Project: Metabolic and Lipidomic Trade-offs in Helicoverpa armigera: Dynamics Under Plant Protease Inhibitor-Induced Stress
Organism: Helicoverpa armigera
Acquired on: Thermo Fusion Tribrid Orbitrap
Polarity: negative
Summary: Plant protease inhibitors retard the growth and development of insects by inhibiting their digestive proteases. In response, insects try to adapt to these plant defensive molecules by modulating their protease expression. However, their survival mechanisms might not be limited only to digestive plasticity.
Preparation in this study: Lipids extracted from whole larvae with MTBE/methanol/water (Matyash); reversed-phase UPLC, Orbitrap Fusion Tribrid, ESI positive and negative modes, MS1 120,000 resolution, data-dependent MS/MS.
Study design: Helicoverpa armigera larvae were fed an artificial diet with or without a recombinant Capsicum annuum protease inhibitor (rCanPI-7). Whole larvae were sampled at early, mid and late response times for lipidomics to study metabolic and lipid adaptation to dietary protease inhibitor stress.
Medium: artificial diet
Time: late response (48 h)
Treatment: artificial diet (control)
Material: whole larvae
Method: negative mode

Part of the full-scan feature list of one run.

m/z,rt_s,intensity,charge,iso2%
777.563,728,1.1e4,-,-
684.579,728,9.9e3,-,-
572.434,728,9.3e3,-,-
613.551,730,8.0e4,1,-
714.547,730,5.3e4,1,-
610.573,730,3.4e4,-,-
778.577,730,2.2e4,-,-
875.611,730,1.6e4,1,-
880.531,731,8.1e4,1,15
796.587,731,5.0e4,1,-
720.542,731,3.6e4,1,-
618.524,731,2.2e4,1,32
672.580,731,2.0e4,-,-
802.518,731,1.8e4,-,-
594.548,731,1.1e4,-,-
898.528,731,1.0e4,-,-
784.567,731,9.6e3,-,-
838.557,733,8.4e4,1,14
622.543,733,7.8e4,1,-
678.531,733,6.2e4,1,10
888.553,733,5.7e4,1,-
842.636,733,4.3e4,-,-
642.525,733,4.1e4,1,20
610.515,733,3.9e4,1,-
846.604,733,3.0e4,1,-
1161.736,733,2.8e4,1,-
611.515,733,1.9e4,-,-
649.554,733,1.7e4,-,-
708.542,733,1.3e4,-,-
695.495,733,1.2e4,-,-
565.541,733,1.2e4,-,-
627.532,735,6.3e4,1,-
716.562,735,5.2e4,1,-
610.506,735,1.9e4,-,-
630.525,735,1.7e4,-,-
913.588,735,1.3e4,1,-
851.621,737,5.8e4,1,22
724.521,737,2.8e4,1,-
948.518,737,2.6e4,1,-
792.577,737,2.5e4,1,-
822.634,737,2.3e4,-,-
906.546,737,2.3e4,1,-
858.721,737,2.3e4,1,-
635.563,737,2.1e4,-,-
725.612,737,1.4e4,-,-
692.451,737,1.3e4,-,-
705.556,737,9.7e3,-,-
886.580,739,8.9e4,1,17
808.548,739,6.9e4,1,-
956.541,739,2.6e4,1,-
876.534,739,1.5e4,1,-
1024.528,739,1.4e4,1,-
1016.504,739,1.1e4,-,-
1102.543,740,4.0e4,1,-
955.600,740,3.4e4,1,-
827.567,740,3.2e4,-,-
1008.540,740,2.6e4,1,-
1023.587,740,1.8e4,1,-
930.506,740,1.7e4,1,-
894.548,740,1.5e4,1,-
678.569,740,1.4e4,-,-
767.586,740,1.3e4,-,-
718.596,740,9.3e3,-,-
602.530,742,7.7e4,1,28
810.564,742,4.4e4,1,-
632.540,742,4.0e4,1,30
979.561,742,2.7e4,1,-
954.567,742,2.7e4,1,-
680.547,742,2.1e4,1,-
809.595,742,1.7e4,1,-
688.567,742,1.7e4,-,-
596.563,742,1.4e4,-,-
826.643,742,1.2e4,-,-
1022.554,742,1.2e4,-,-
878.551,742,1.2e4,-,-
946.503,742,9.3e3,-,-
899.611,744,8.3e4,1,-
734.556,744,3.0e4,1,-
967.599,744,2.4e4,1,-
710.556,744,2.1e4,1,-
854.507,744,2.0e4,1,-
599.530,744,1.9e4,-,-
1170.530,744,1.7e4,1,-
779.583,744,1.7e4,-,-
790.544,744,1.2e4,-,-
1076.528,744,1.2e4,-,-
922.493,744,1.0e4,-,-
993.578,744,1.0e4,-,-
932.523,746,7.0e4,1,-
722.557,746,6.1e4,1,-
656.540,746,4.1e4,1,29
925.595,746,3.1e4,1,-
1000.511,746,2.3e4,1,-
786.519,746,2.2e4,-,-
938.592,746,2.1e4,-,-
613.506,746,1.6e4,-,-
1068.498,746,1.6e4,-,-
686.595,746,1.4e4,-,-
672.563,746,9.1e3,-,-
608.563,748,4.8e4,-,-
614.529,748,3.2e4,1,36
395.390,748,3.1e4,1,-
620.562,748,1.8e4,1,-
626.529,748,1.7e4,-,-
1005.576,748,1.5e4,1,-
844.652,748,1.0e4,1,-
784.587,749,1.3e4,1,-
840.611,749,1.0e4,-,-
665.537,751,5.2e4,1,-
639.521,751,3.7e4,1,-
655.508,751,3.4e4,1,-
629.492,751,2.2e4,-,-
755.539,751,1.5e4,-,-
696.580,751,1.4e4,-,-
866.551,753,8.9e4,1,15
958.538,753,8.8e4,1,-
467.447,753,7.1e4,1,-
934.539,753,4.1e4,1,15
1026.525,753,3.9e4,1,-
937.589,753,3.7e4,-,-
754.537,753,2.9e4,1,-
293.213,753,2.9e4,-,-
754.545,753,2.4e4,1,-
563.505,753,2.4e4,-,-
1163.750,753,1.8e4,1,-
882.585,753,1.6e4,1,-
1002.526,753,1.6e4,-,-
811.611,753,1.4e4,1,-
859.573,753,1.3e4,1,-
295.183,753,9.8e3,-,-
741.590,753,9.0e3,-,-
912.597,755,3.6e4,1,-
957.615,755,2.8e4,1,-
792.559,755,1.3e4,-,-
1095.515,755,1.2e4,-,-
980.585,755,9.6e3,-,-
856.522,755,9.1e3,-,-
724.572,757,6.8e4,1,-
960.553,757,5.5e4,1,-
610.578,757,5.2e4,1,-
840.573,757,5.1e4,1,-
673.574,757,2.4e4,-,-
616.545,757,2.0e4,-,-
909.564,757,1.4e4,-,-
908.562,757,1.4e4,-,-
1025.602,757,1.3e4,-,-
828.659,757,1.2e4,-,-
815.555,757,1.2e4,-,-
827.590,757,1.0e4,-,-
712.611,758,6.6e4,1,-
670.556,758,5.9e4,1,25
700.611,758,5.7e4,1,13
1189.766,758,3.6e4,1,21
658.556,758,2.8e4,1,34
634.578,758,2.7e4,1,-
882.538,758,1.3e4,1,-
950.525,758,1.0e4,-,-
748.572,760,4.3e4,1,-
736.572,760,1.9e4,-,-
790.598,760,1.3e4,-,-
816.558,760,1.0e4,-,-
958.744,760,9.5e3,-,-
780.592,762,3.9e4,1,-
650.574,762,3.9e4,1,-
901.625,762,3.8e4,1,-
832.669,762,1.5e4,-,-
916.569,762,1.4e4,-,-
834.639,764,8.0e4,-,-
849.598,764,3.2e4,-,-
833.563,764,2.8e4,-,-
706.561,764,2.0e4,-,-
451.453,764,1.8e4,-,-
208.152,764,1.7e4,-,-
875.583,764,1.5e4,-,-
866.590,764,1.4e4,-,-
622.579,764,1.3e4,1,-
495.442,764,1.0e4,-,-
798.603,766,7.8e4,1,13
628.544,766,6.2e4,1,30
801.521,766,1.4e4,1,-
744.593,767,7.9e4,1,10
981.614,767,4.4e4,1,14
884.601,767,4.1e4,-,-
917.587,767,1.7e4,-,-
1053.559,767,9.1e3,-,-
890.570,769,8.6e4,1,-
1105.561,769,4.9e4,-,-
1026.544,769,3.7e4,1,-
1049.602,769,1.4e4,1,-
984.557,769,1.0e4,-,-
527.447,771,6.4e4,1,-
768.592,771,4.9e4,1,-
958.557,771,4.7e4,-,-
1094.530,771,2.1e4,1,105
812.579,771,1.3e4,-,-
862.591,771,1.2e4,1,-
815.629,773,5.7e4,1,-
630.561,773,5.4e4,1,34
1172.545,773,4.2e4,1,-
738.587,773,3.7e4,1,-
